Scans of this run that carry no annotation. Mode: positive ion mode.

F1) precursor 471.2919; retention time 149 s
m=115.052;h=544
m=186.041;h=633
m=243.079;h=529
m=248.091;h=500
m=261.128;h=515
m=263.125;h=574
m=265.140;h=809
m=280.116;h=456
m=281.096;h=618
m=283.135;h=662
m=286.170;h=588
m=306.899;h=515
m=313.002;h=721
m=332.082;h=500
m=365.133;h=633
m=369.213;h=471
m=377.110;h=838
m=395.123;h=485
m=411.222;h=603
m=455.253;h=1000
m=468.831;h=515
m=469.249;h=485

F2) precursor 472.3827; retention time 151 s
m=120.090;h=836
m=187.093;h=671
m=188.074;h=589
m=195.076;h=671
m=211.119;h=699
m=222.149;h=603
m=223.042;h=699
m=234.092;h=589
m=244.108;h=685
m=263.013;h=699
m=283.158;h=589
m=397.148;h=699
m=427.119;h=658
m=452.110;h=644
m=453.278;h=671
m=455.242;h=603
m=461.210;h=658
m=465.395;h=617
m=469.733;h=891
m=470.168;h=808
m=470.220;h=617
m=470.255;h=1000

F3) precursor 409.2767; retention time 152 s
m=123.162;h=857
m=138.053;h=768
m=149.096;h=732
m=188.025;h=911
m=192.069;h=696
m=195.056;h=1000
m=205.028;h=875
m=209.077;h=678
m=227.144;h=768
m=232.150;h=732
m=234.116;h=714
m=243.055;h=714
m=246.045;h=750
m=265.144;h=857
m=268.071;h=893
m=279.171;h=965
m=295.178;h=947
m=337.072;h=982
m=345.150;h=660
m=365.115;h=857
m=367.903;h=732
m=391.678;h=786

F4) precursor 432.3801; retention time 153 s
m=133.089;h=167
m=136.042;h=86
m=160.866;h=90
m=177.111;h=146
m=178.117;h=81
m=185.114;h=99
m=219.950;h=83
m=221.137;h=121
m=230.069;h=77
m=233.085;h=90
m=250.114;h=88
m=316.296;h=88
m=340.034;h=99
m=355.231;h=81
m=371.225;h=141
m=371.281;h=97
m=414.716;h=107
m=415.125;h=85
m=415.251;h=1000
m=416.259;h=412
m=417.254;h=134
m=430.209;h=85

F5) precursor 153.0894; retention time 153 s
m=109.099;h=483
m=110.973;h=483
m=111.036;h=483
m=113.056;h=406
m=113.942;h=428
m=117.846;h=55
m=123.039;h=593
m=125.059;h=1000
m=133.106;h=681
m=135.115;h=417

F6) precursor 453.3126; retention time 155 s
m=141.055;h=963
m=168.946;h=907
m=179.077;h=704
m=232.065;h=704
m=249.158;h=833
m=252.050;h=1000
m=259.119;h=630
m=277.129;h=741
m=279.131;h=926
m=284.153;h=796
m=296.142;h=685
m=322.180;h=889
m=332.114;h=667
m=341.231;h=685
m=346.057;h=796
m=393.215;h=667
m=421.192;h=741
m=435.214;h=926
m=450.165;h=796
m=451.200;h=685
m=451.268;h=833
m=451.729;h=778

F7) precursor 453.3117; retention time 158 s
m=134.826;h=398
m=175.094;h=375
m=182.080;h=671
m=184.070;h=500
m=214.057;h=454
m=219.056;h=795
m=227.102;h=523
m=235.861;h=386
m=245.926;h=568
m=248.118;h=625
m=264.936;h=409
m=271.112;h=477
m=276.030;h=534
m=295.166;h=534
m=305.168;h=420
m=337.071;h=443
m=369.159;h=489
m=384.998;h=454
m=395.205;h=409
m=421.003;h=602
m=422.728;h=420
m=433.719;h=1000

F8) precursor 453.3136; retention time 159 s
m=89.961;h=481
m=99.080;h=679
m=129.104;h=494
m=190.058;h=408
m=199.028;h=457
m=202.949;h=457
m=207.049;h=494
m=223.110;h=420
m=239.124;h=370
m=240.983;h=408
m=252.065;h=543
m=305.074;h=790
m=342.242;h=716
m=347.134;h=519
m=348.923;h=444
m=364.190;h=395
m=396.097;h=469
m=414.261;h=432
m=422.197;h=531
m=450.185;h=432
m=451.206;h=1000
m=451.740;h=519

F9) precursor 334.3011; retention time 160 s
m=135.043;h=465
m=137.063;h=465
m=147.073;h=465
m=153.090;h=446
m=154.101;h=673
m=160.134;h=475
m=168.072;h=495
m=174.129;h=396
m=192.077;h=436
m=200.254;h=406
m=202.120;h=456
m=215.129;h=1000
m=225.046;h=426
m=258.091;h=515
m=262.051;h=406
m=262.996;h=416
m=279.163;h=465
m=279.206;h=564
m=281.168;h=465
m=286.125;h=475
m=299.191;h=416
m=313.075;h=554

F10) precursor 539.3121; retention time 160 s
m=99.007;h=662
m=167.066;h=831
m=199.065;h=846
m=211.984;h=739
m=215.040;h=862
m=219.089;h=800
m=223.084;h=1000
m=233.058;h=646
m=253.144;h=677
m=277.119;h=785
m=308.078;h=923
m=327.233;h=693
m=343.103;h=1000
m=347.153;h=646
m=352.790;h=754
m=396.953;h=923
m=409.102;h=708
m=463.045;h=816
m=491.911;h=969
m=498.483;h=677
m=507.516;h=677
m=537.762;h=923

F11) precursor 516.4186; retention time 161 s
m=111.042;h=231
m=120.088;h=400
m=131.068;h=294
m=189.077;h=244
m=261.141;h=325
m=266.978;h=344
m=283.155;h=331
m=331.052;h=250
m=337.043;h=300
m=369.076;h=438
m=384.183;h=281
m=433.936;h=306
m=456.079;h=337
m=457.218;h=281
m=459.280;h=431
m=465.060;h=344
m=475.243;h=350
m=477.276;h=375
m=495.595;h=312
m=499.275;h=1000
m=500.290;h=644
m=514.263;h=344

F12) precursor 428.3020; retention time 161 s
m=104.112;h=407
m=116.070;h=398
m=136.061;h=466
m=136.079;h=416
m=156.101;h=382
m=167.119;h=416
m=181.052;h=398
m=184.070;h=593
m=233.109;h=398
m=247.154;h=424
m=267.026;h=382
m=270.089;h=407
m=274.176;h=475
m=294.146;h=365
m=304.196;h=373
m=306.084;h=475
m=309.194;h=585
m=317.184;h=458
m=404.906;h=466
m=410.198;h=390
m=415.248;h=1000
m=420.919;h=416

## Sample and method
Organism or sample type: Homo sapiens
MS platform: maXis
Preparation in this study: Moist swabs (50% ethanol), extracted in ethanol-water (1:1); reverse-phase C18 LC, ESI positive, Bruker maXis Impact MS/MS.
Run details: clinical group: healthy; method: electrospray ionization (positive), C18 reverse phase, maXis Impact; material: skin swab; extract: ethanol-water (1:1)
Study: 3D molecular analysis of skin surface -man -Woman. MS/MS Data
